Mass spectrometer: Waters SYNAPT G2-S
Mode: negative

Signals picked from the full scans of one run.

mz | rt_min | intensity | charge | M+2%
197.808 | 0.67 | 4.0e4 | - | -
195.811 | 0.67 | 3.1e4 | 1 | -
199.805 | 0.67 | 1.6e4 | - | -
160.842 | 0.67 | 1.4e4 | - | -
162.839 | 0.67 | 1.2e4 | - | -
164.837 | 0.67 | 3.9e3 | - | -
201.802 | 0.67 | 2.9e3 | - | -
144.870 | 0.67 | 2.6e3 | - | -
193.815 | 0.67 | 1.5e3 | - | -
343.994 | 0.69 | 7.0e4 | 1 | 2
300.004 | 0.69 | 3.6e3 | 1 | -
170.997 | 0.69 | 2.9e3 | - | -
341.999 | 0.69 | 2.6e3 | 1 | -
340.000 | 0.69 | 1.9e3 | 1 | -
315.041 | 0.71 | 2.3e3 | - | -
219.845 | 0.72 | 4.7e3 | - | -
221.842 | 0.72 | 2.4e3 | - | -
215.067 | 0.72 | 1.8e3 | - | -
200.023 | 0.74 | 4.2e3 | - | -
184.876 | 0.74 | 2.1e3 | - | -
237.049 | 0.74 | 1.8e3 | - | -
229.861 | 0.77 | 3.4e4 | 1 | 11
174.956 | 0.77 | 7.5e3 | - | -
178.880 | 0.77 | 2.6e3 | - | -
242.943 | 0.77 | 2.3e3 | - | -
164.927 | 0.77 | 1.5e3 | - | -
304.913 | 0.77 | 1.5e3 | - | -
206.854 | 0.79 | 4.6e3 | - | -
130.966 | 0.79 | 1.9e3 | - | -
208.851 | 0.79 | 1.8e3 | - | -
213.964 | 0.80 | 3.2e3 | - | -
183.848 | 0.80 | 1.7e3 | - | -
279.856 | 0.80 | 1.6e3 | - | -
339.868 | 0.82 | 1.9e3 | - | -
232.924 | 0.82 | 1.7e3 | - | -
306.919 | 0.85 | 1.6e3 | - | -
578.868 | 0.85 | 1.4e3 | - | -
248.960 | 0.87 | 2.2e4 | 1 | -
316.947 | 0.87 | 2.0e4 | 1 | -
112.986 | 0.87 | 1.8e4 | - | -
384.935 | 0.87 | 1.4e4 | 1 | 2
520.909 | 0.87 | 1.2e4 | 1 | -
588.896 | 0.87 | 1.1e4 | 1 | -
180.973 | 0.87 | 7.0e3 | - | -
656.883 | 0.87 | 6.2e3 | 1 | -
724.870 | 0.87 | 5.2e3 | - | -
860.844 | 0.87 | 3.3e3 | - | -
442.893 | 0.87 | 1.4e3 | - | -
452.922 | 0.91 | 1.3e4 | 1 | -
792.857 | 0.91 | 3.8e3 | - | -
378.917 | 0.92 | 7.6e3 | - | -
310.930 | 0.92 | 4.7e3 | - | -
582.879 | 0.92 | 4.2e3 | - | -
446.905 | 0.92 | 3.9e3 | - | -
514.892 | 0.92 | 3.6e3 | - | -
650.865 | 0.92 | 2.8e3 | - | -
394.890 | 0.92 | 2.7e3 | - | -
718.854 | 0.92 | 2.6e3 | - | -
190.929 | 0.92 | 2.1e3 | - | -
326.903 | 0.92 | 2.1e3 | - | -
786.841 | 0.92 | 1.6e3 | - | -
854.825 | 0.92 | 1.4e3 | - | -
174.956 | 0.95 | 2.0e4 | 1 | -
242.944 | 0.95 | 6.5e3 | - | -
130.966 | 0.95 | 4.9e3 | - | -
146.961 | 0.95 | 2.5e3 | - | -
194.905 | 0.97 | 1.6e3 | - | -
178.880 | 0.99 | 2.3e3 | - | -
339.867 | 1.04 | 2.1e3 | - | -
289.885 | 1.04 | 1.6e3 | - | -
206.989 | 1.27 | 1.7e3 | - | -
243.880 | 2.37 | 2.5e3 | - | -
450.882 | 3.95 | 1.5e3 | - | -
213.964 | 4.31 | 8.7e3 | 1 | 10
181.049 | 4.43 | 1.5e3 | - | -
446.905 | 4.61 | 1.5e3 | - | -
168.989 | 4.79 | 1.8e3 | - | -
242.943 | 5.28 | 4.0e3 | - | -
310.930 | 5.36 | 2.4e3 | - | -
195.063 | 5.50 | 3.1e3 | - | -
173.082 | 5.50 | 1.4e3 | - | -
144.046 | 5.99 | 3.5e3 | 1 | -
121.029 | 6.18 | 2.7e3 | - | -
189.017 | 6.18 | 1.7e3 | - | -
125.097 | 6.29 | 1.6e3 | - | -
345.054 | 6.29 | 1.6e3 | - | -
209.079 | 6.31 | 9.6e3 | 1 | -
187.098 | 6.31 | 7.1e3 | 1 | -
277.066 | 6.31 | 2.3e3 | 1 | -
514.284 | 6.46 | 4.0e3 | 1 | -
146.961 | 6.47 | 1.4e3 | - | -
150.002 | 6.58 | 9.9e3 | - | -
277.908 | 6.59 | 2.9e3 | 1 | -
197.951 | 6.59 | 2.6e3 | 1 | -
353.063 | 6.67 | 2.3e3 | 1 | -
171.103 | 6.72 | 2.2e3 | 1 | -
239.090 | 6.74 | 1.4e3 | - | -
201.113 | 6.86 | 5.3e3 | - | -
223.095 | 6.86 | 4.9e3 | - | -
291.083 | 6.86 | 1.4e3 | - | -
369.227 | 7.00 | 4.3e3 | 1 | -
437.215 | 7.00 | 2.1e3 | - | -
239.090 | 7.06 | 5.2e3 | 1 | -
171.103 | 7.06 | 4.4e3 | 1 | -
165.979 | 7.11 | 5.7e5 | 1 | 6
354.947 | 7.11 | 4.1e4 | 1 | 15
555.870 | 7.11 | 2.0e4 | 1 | 62
394.887 | 7.11 | 5.3e3 | 1 | 65
295.936 | 7.11 | 1.6e3 | - | -
134.007 | 7.12 | 1.8e4 | 1 | 5
181.974 | 7.17 | 6.5e3 | 1 | 9
150.002 | 7.17 | 5.6e3 | 1 | 5
215.129 | 7.32 | 6.7e3 | - | -
237.111 | 7.32 | 5.1e3 | - | -
562.241 | 7.40 | 1.4e3 | - | -
295.609 | 7.42 | 3.5e3 | 2 | -
242.176 | 7.46 | 7.9e3 | - | -
264.158 | 7.47 | 1.8e3 | - | -
329.233 | 7.59 | 3.0e3 | 1 | -
189.974 | 7.64 | 3.0e3 | - | -
275.026 | 7.66 | 1.2e4 | - | -
447.134 | 7.66 | 4.9e3 | - | -
169.087 | 7.67 | 3.5e3 | - | -
237.074 | 7.67 | 2.4e3 | - | -
296.617 | 7.72 | 6.2e4 | 2 | -
616.222 | 7.72 | 7.7e3 | 1 | 17
594.240 | 7.72 | 1.5e3 | 1 | 30
496.273 | 7.74 | 1.8e3 | 1 | -
229.145 | 7.75 | 5.2e3 | - | -
251.127 | 7.75 | 3.0e3 | - | -
305.082 | 7.87 | 2.2e3 | - | -
315.137 | 7.94 | 5.8e3 | 1 | 4
844.685 | 7.94 | 1.6e3 | - | -
293.179 | 8.00 | 1.3e4 | 1 | 7
393.138 | 8.08 | 1.6e3 | - | -
185.075 | 8.12 | 3.2e3 | - | -
265.143 | 8.15 | 2.5e3 | - | -
263.131 | 8.17 | 1.5e3 | - | -
251.132 | 8.19 | 5.8e3 | 1 | -
274.885 | 8.20 | 1.5e3 | - | -
617.292 | 8.30 | 1.9e3 | 1 | -
455.241 | 8.35 | 2.9e3 | 1 | -
566.249 | 8.37 | 2.0e3 | 1 | -
307.158 | 8.42 | 2.8e3 | - | -
704.239 | 8.45 | 1.8e3 | - | -
568.265 | 8.47 | 1.1e4 | 1 | -
295.158 | 8.47 | 5.7e3 | - | -
192.083 | 8.47 | 4.8e3 | - | -
194.906 | 8.47 | 2.8e3 | 1 | -
636.252 | 8.48 | 2.6e3 | 1 | -
594.278 | 8.50 | 1.6e3 | - | -
333.135 | 8.52 | 5.5e3 | 1 | -
595.287 | 8.52 | 4.2e3 | 1 | 25
405.065 | 8.52 | 1.8e3 | - | -
265.148 | 8.54 | 1.8e5 | 1 | 3
619.288 | 8.54 | 1.4e4 | 1 | -
279.161 | 8.55 | 1.6e3 | - | -
339.185 | 8.59 | 4.2e3 | - | -
547.283 | 8.59 | 1.6e3 | - | -
850.558 | 8.59 | 1.5e3 | - | -
385.172 | 8.60 | 2.1e3 | - | -
297.152 | 8.63 | 6.5e3 | 1 | -
469.256 | 8.65 | 3.6e3 | 1 | -
374.244 | 8.67 | 1.7e4 | - | -
383.210 | 8.67 | 2.3e3 | - | -
321.210 | 8.68 | 1.0e4 | 1 | -
277.144 | 8.68 | 2.2e3 | - | -
251.129 | 8.72 | 2.8e3 | - | -
572.292 | 8.72 | 1.4e3 | - | -
621.301 | 8.74 | 3.7e3 | 1 | -
116.929 | 8.75 | 2.0e4 | - | -
711.334 | 8.75 | 1.7e3 | - | -
371.156 | 8.75 | 1.4e3 | - | -
552.271 | 8.77 | 1.6e3 | - | -
598.186 | 8.77 | 1.6e3 | - | -
309.173 | 8.79 | 2.1e4 | 1 | -
725.349 | 8.79 | 4.5e3 | 1 | -
517.256 | 8.79 | 2.0e3 | - | -
499.245 | 8.79 | 1.6e3 | - | -
831.656 | 8.79 | 1.5e3 | - | -
528.272 | 8.82 | 2.9e3 | 1 | -
655.308 | 8.82 | 2.3e3 | 1 | -
566.286 | 8.82 | 1.8e3 | - | -
542.287 | 8.83 | 4.4e3 | 1 | -
99.926 | 8.83 | 2.4e3 | - | -
673.318 | 8.83 | 1.6e3 | - | -
291.199 | 8.83 | 1.5e3 | - | -
860.690 | 8.83 | 1.5e3 | - | -
588.329 | 8.85 | 3.5e3 | 1 | -
279.163 | 8.87 | 1.3e4 | 1 | -
592.264 | 8.87 | 4.1e3 | 1 | -
571.286 | 8.87 | 2.9e3 | - | -
319.231 | 8.87 | 1.7e3 | - | -
687.334 | 8.87 | 1.6e3 | - | -
832.506 | 8.87 | 1.4e3 | - | -
353.200 | 8.90 | 1.6e4 | 1 | -
669.323 | 8.90 | 6.1e3 | 1 | -
597.303 | 8.90 | 4.1e3 | 1 | -
645.324 | 8.92 | 2.2e4 | 1 | 9
775.595 | 8.92 | 3.9e3 | - | -
117.929 | 8.92 | 2.4e3 | - | -
275.168 | 8.94 | 1.1e4 | 1 | -
854.588 | 8.94 | 7.1e3 | - | -
857.672 | 8.94 | 2.6e3 | 1 | -
520.267 | 8.94 | 2.4e3 | - | -
779.359 | 8.94 | 1.8e3 | - | -
902.513 | 8.94 | 1.8e3 | - | -
544.266 | 8.95 | 7.7e3 | 1 | -
564.329 | 8.95 | 3.0e3 | - | -
504.308 | 8.95 | 2.0e3 | - | -
311.168 | 8.97 | 1.9e4 | 1 | 6
397.226 | 8.97 | 9.1e3 | 1 | -
779.562 | 8.97 | 3.8e3 | 1 | -
566.249 | 8.97 | 2.6e3 | 1 | -
498.261 | 9.00 | 2.5e4 | 1 | -
805.577 | 9.00 | 1.1e4 | 1 | -
528.308 | 9.00 | 9.6e3 | - | -
832.603 | 9.00 | 4.4e3 | - | -
598.187 | 9.00 | 2.2e3 | 1 | -
723.334 | 9.00 | 1.8e3 | - | -
301.216 | 9.00 | 1.5e3 | - | -
797.651 | 9.00 | 1.4e3 | - | -
831.592 | 9.02 | 2.9e3 | - | -
524.301 | 9.02 | 1.6e3 | - | -
483.272 | 9.03 | 2.0e4 | 1 | 21
802.558 | 9.03 | 1.2e4 | - | -
778.558 | 9.03 | 8.8e3 | - | -
441.252 | 9.03 | 5.8e3 | - | -
827.414 | 9.03 | 3.7e3 | 1 | -
695.339 | 9.03 | 3.7e3 | 1 | -
480.302 | 9.03 | 3.0e3 | - | -
248.080 | 9.03 | 2.0e3 | - | -
793.373 | 9.03 | 1.7e3 | 1 | -
843.411 | 9.05 | 8.5e3 | 1 | 17
794.566 | 9.05 | 2.5e3 | - | -
833.607 | 9.05 | 2.2e3 | - | -
931.514 | 9.05 | 2.0e3 | - | -
801.401 | 9.05 | 1.4e3 | - | -
830.588 | 9.07 | 5.7e3 | - | -
859.687 | 9.07 | 2.6e3 | - | -
883.442 | 9.07 | 2.3e3 | - | -
776.598 | 9.07 | 1.9e3 | - | -
787.386 | 9.07 | 1.7e3 | - | -
850.484 | 9.07 | 1.5e3 | - | -
900.502 | 9.07 | 1.4e3 | - | -
856.600 | 9.08 | 2.7e3 | 1 | -
874.488 | 9.08 | 2.4e3 | - | -
737.350 | 9.08 | 1.7e3 | - | -
804.573 | 9.10 | 2.5e4 | - | -
825.401 | 9.10 | 8.6e3 | - | -
529.311 | 9.10 | 3.5e3 | - | -
323.189 | 9.10 | 3.4e3 | - | -
570.278 | 9.10 | 2.2e3 | - | -
842.401 | 9.10 | 1.5e3 | - | -
828.571 | 9.12 | 5.5e3 | - | -
493.347 | 9.12 | 2.5e3 | - | -
881.427 | 9.12 | 2.1e3 | 1 | -
421.226 | 9.14 | 1.1e5 | 1 | 6
827.561 | 9.14 | 4.3e3 | - | -
489.213 | 9.14 | 2.6e3 | - | -
897.422 | 9.14 | 1.4e3 | 1 | -
771.390 | 9.15 | 6.4e3 | 1 | -
803.561 | 9.15 | 5.5e3 | - | -
826.405 | 9.15 | 3.9e3 | - | -
866.438 | 9.15 | 1.9e3 | - | -
783.390 | 9.15 | 1.4e3 | - | -
841.396 | 9.18 | 3.7e3 | - | -
855.592 | 9.20 | 4.2e3 | - | -
509.288 | 9.20 | 3.8e3 | 1 | -
855.411 | 9.20 | 2.0e3 | - | -
721.355 | 9.20 | 1.5e3 | - | -
506.288 | 9.20 | 1.5e3 | - | -
293.179 | 9.22 | 5.3e4 | 1 | 4
492.345 | 9.22 | 8.4e3 | - | -
865.433 | 9.22 | 2.7e3 | - | -
367.215 | 9.22 | 2.4e3 | - | -
715.573 | 9.22 | 2.1e3 | - | -
757.376 | 9.22 | 1.9e3 | - | -
756.390 | 9.22 | 1.9e3 | - | -
1025.464 | 9.22 | 1.7e3 | - | -
831.657 | 9.22 | 1.7e3 | 1 | -
829.575 | 9.23 | 2.6e3 | - | -
520.303 | 9.23 | 2.3e3 | - | -
216.854 | 9.23 | 1.6e3 | - | -
839.418 | 9.23 | 1.6e3 | 1 | -
813.401 | 9.23 | 1.4e3 | - | -
767.360 | 9.25 | 1.8e3 | - | -
821.366 | 9.27 | 1.5e3 | 1 | -
740.369 | 9.28 | 2.4e3 | - | -
727.364 | 9.28 | 2.1e3 | - | -
795.391 | 9.28 | 1.8e3 | - | -
809.403 | 9.30 | 6.3e3 | 1 | -
640.195 | 9.30 | 2.3e3 | 1 | -
467.277 | 9.30 | 1.9e3 | - | -
503.294 | 9.30 | 1.9e3 | - | -
304.236 | 9.30 | 1.9e3 | - | -
791.359 | 9.30 | 1.4e3 | - | -
900.500 | 9.30 | 1.4e3 | - | -
325.184 | 9.32 | 1.6e4 | 1 | 6
713.350 | 9.32 | 9.9e3 | 1 | -
685.353 | 9.32 | 5.2e3 | 1 | -
450.262 | 9.32 | 3.2e3 | - | -
703.356 | 9.32 | 1.5e3 | - | -
867.446 | 9.32 | 1.5e3 | 1 | -
753.381 | 9.34 | 7.0e4 | 1 | 9
769.376 | 9.34 | 1.1e4 | 1 | -
599.319 | 9.34 | 1.0e4 | 1 | -
739.366 | 9.34 | 5.7e3 | - | -
823.386 | 9.37 | 2.5e3 | - | -
457.236 | 9.38 | 2.3e3 | - | -
497.289 | 9.38 | 1.6e3 | - | -
524.278 | 9.40 | 5.9e4 | 1 | -
683.340 | 9.40 | 1.6e4 | 1 | -
701.350 | 9.40 | 1.3e4 | 1 | -
624.203 | 9.40 | 5.5e3 | 1 | -
327.233 | 9.40 | 2.6e3 | - | -
433.236 | 9.40 | 2.1e3 | - | -
718.536 | 9.42 | 2.6e3 | - | -
522.283 | 9.43 | 4.0e4 | 1 | -
337.205 | 9.43 | 8.8e3 | 1 | -
539.298 | 9.43 | 3.9e3 | 1 | -
435.251 | 9.43 | 3.3e3 | - | -
850.556 | 9.43 | 2.9e3 | - | -
526.292 | 9.45 | 1.1e4 | - | -
622.207 | 9.45 | 1.9e3 | - | -
697.355 | 9.47 | 8.4e4 | 1 | 7
780.399 | 9.47 | 1.7e3 | - | -
626.217 | 9.47 | 1.7e3 | - | -
850.480 | 9.47 | 1.6e3 | 1 | -
500.278 | 9.49 | 1.4e5 | 1 | 7
807.391 | 9.49 | 2.1e4 | 1 | -
600.202 | 9.49 | 1.3e4 | 1 | -
303.233 | 9.49 | 8.1e3 | - | -
767.392 | 9.49 | 2.4e3 | - | -
781.411 | 9.49 | 2.0e3 | 1 | -
797.280 | 9.49 | 1.7e3 | 1 | -
715.365 | 9.50 | 1.0e4 | 1 | -
765.342 | 9.50 | 2.1e3 | - | -
863.418 | 9.50 | 1.5e3 | - | -
779.397 | 9.52 | 3.6e3 | - | -
711.370 | 9.52 | 2.3e3 | - | -
307.195 | 9.55 | 8.7e3 | - | -
381.231 | 9.55 | 5.9e3 | - | -
742.386 | 9.55 | 1.7e3 | - | -
898.488 | 9.55 | 1.5e3 | - | -
751.365 | 9.57 | 1.8e4 | 1 | -
821.407 | 9.57 | 1.4e4 | 1 | 17
765.381 | 9.57 | 9.9e3 | 1 | -
826.557 | 9.57 | 8.8e3 | - | -
709.355 | 9.57 | 3.3e3 | 1 | -
305.215 | 9.57 | 2.2e3 | - | -
848.438 | 9.57 | 2.0e3 | - | -
836.534 | 9.58 | 2.6e3 | - | -
726.388 | 9.58 | 2.4e3 | - | -
716.521 | 9.58 | 2.1e3 | - | -
811.420 | 9.58 | 2.0e3 | - | -
902.530 | 9.58 | 2.0e3 | - | -
476.278 | 9.60 | 2.4e4 | 1 | -
741.381 | 9.60 | 3.9e3 | - | -
576.203 | 9.60 | 2.5e3 | - | -
279.232 | 9.60 | 2.3e3 | - | -
425.258 | 9.62 | 2.9e3 | - | -
853.576 | 9.62 | 2.2e3 | - | -
751.547 | 9.62 | 1.9e3 | - | -
743.395 | 9.62 | 1.7e3 | - | -
736.369 | 9.62 | 1.4e3 | - | -
849.438 | 9.63 | 4.8e3 | 1 | -
527.295 | 9.63 | 3.2e3 | - | -
927.502 | 9.63 | 1.5e3 | - | -
723.371 | 9.65 | 2.1e4 | 1 | 30
469.283 | 9.65 | 1.8e3 | - | -
951.502 | 9.65 | 1.5e3 | - | -
900.509 | 9.65 | 1.4e3 | - | -
553.314 | 9.67 | 1.2e4 | 1 | 7
793.412 | 9.67 | 7.7e3 | 1 | -
339.200 | 9.69 | 7.1e3 | 1 | -
939.505 | 9.69 | 1.7e3 | - | -
737.384 | 9.70 | 1.7e3 | - | -
924.508 | 9.70 | 1.5e3 | - | -
768.394 | 9.70 | 1.5e3 | - | -
303.200 | 9.73 | 4.9e3 | 1 | -
954.538 | 9.73 | 3.8e3 | - | -
506.324 | 9.73 | 2.8e3 | - | -
749.386 | 9.75 | 4.7e3 | 1 | -
566.345 | 9.75 | 4.2e3 | 1 | -
852.572 | 9.75 | 4.1e3 | - | -
351.221 | 9.75 | 3.6e3 | - | -
848.423 | 9.75 | 2.0e3 | - | -
511.303 | 9.75 | 1.9e3 | - | -
199.090 | 9.77 | 2.4e3 | - | -
876.499 | 9.78 | 4.0e3 | - | -
614.330 | 9.78 | 2.1e3 | - | -
927.522 | 9.78 | 1.9e3 | - | -
270.207 | 9.80 | 6.6e3 | - | -
999.523 | 9.80 | 2.2e3 | 1 | -
800.542 | 9.80 | 2.2e3 | 1 | -
911.509 | 9.80 | 1.7e3 | - | -
926.521 | 9.80 | 1.5e3 | - | -
893.488 | 9.80 | 1.5e3 | - | -
295.228 | 9.82 | 8.3e3 | - | -
